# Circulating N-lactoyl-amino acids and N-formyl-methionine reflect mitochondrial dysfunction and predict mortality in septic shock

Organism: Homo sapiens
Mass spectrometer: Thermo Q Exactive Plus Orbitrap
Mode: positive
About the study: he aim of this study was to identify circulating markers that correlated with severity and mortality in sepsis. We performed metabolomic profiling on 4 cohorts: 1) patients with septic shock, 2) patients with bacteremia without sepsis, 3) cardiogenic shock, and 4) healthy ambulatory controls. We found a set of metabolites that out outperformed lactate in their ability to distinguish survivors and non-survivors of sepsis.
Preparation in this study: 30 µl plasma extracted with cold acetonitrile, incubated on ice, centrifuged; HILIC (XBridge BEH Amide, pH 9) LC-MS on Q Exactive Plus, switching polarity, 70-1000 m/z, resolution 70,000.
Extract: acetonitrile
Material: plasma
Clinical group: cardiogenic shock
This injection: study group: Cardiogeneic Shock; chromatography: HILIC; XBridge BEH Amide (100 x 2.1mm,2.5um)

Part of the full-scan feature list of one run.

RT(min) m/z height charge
4.45 297.106 5.3e4 -
4.45 174.076 5.2e4 -
4.45 408.068 4.7e4 -
4.45 122.060 3.9e4 -
4.45 483.259 3.8e4 -
4.47 102.055 1.0e6 1
4.47 192.061 3.2e5 -
4.47 152.068 2.9e5 -
4.47 172.097 2.3e5 -
4.47 170.078 1.8e5 -
4.47 82.945 1.3e5 -
4.47 74.023 6.4e4 -
4.47 353.192 6.3e4 -
4.47 149.094 5.9e4 -
4.47 85.078 4.1e4 -
4.49 88.076 5.0e5 -
4.49 206.040 2.8e5 -
4.49 198.974 1.0e5 -
4.49 186.112 9.3e4 -
4.49 120.066 6.6e4 -
4.49 585.270 6.4e4 -
4.49 324.080 6.0e4 -
4.49 407.119 4.2e4 -
4.49 98.984 3.6e4 -
4.51 129.102 3.2e5 -
4.51 162.076 2.7e5 -
4.51 186.076 2.3e5 -
4.51 138.055 1.7e5 -
4.51 277.116 1.5e5 -
4.51 126.055 9.2e4 -
4.51 592.369 8.8e4 -
4.51 192.123 8.7e4 -
4.51 255.134 7.8e4 -
4.51 832.468 7.0e4 -
4.51 321.078 6.5e4 -
4.51 279.031 6.2e4 -
4.51 351.176 4.3e4 -
4.53 175.058 9.3e5 -
4.53 132.066 7.7e5 -
4.53 260.053 6.6e5 1
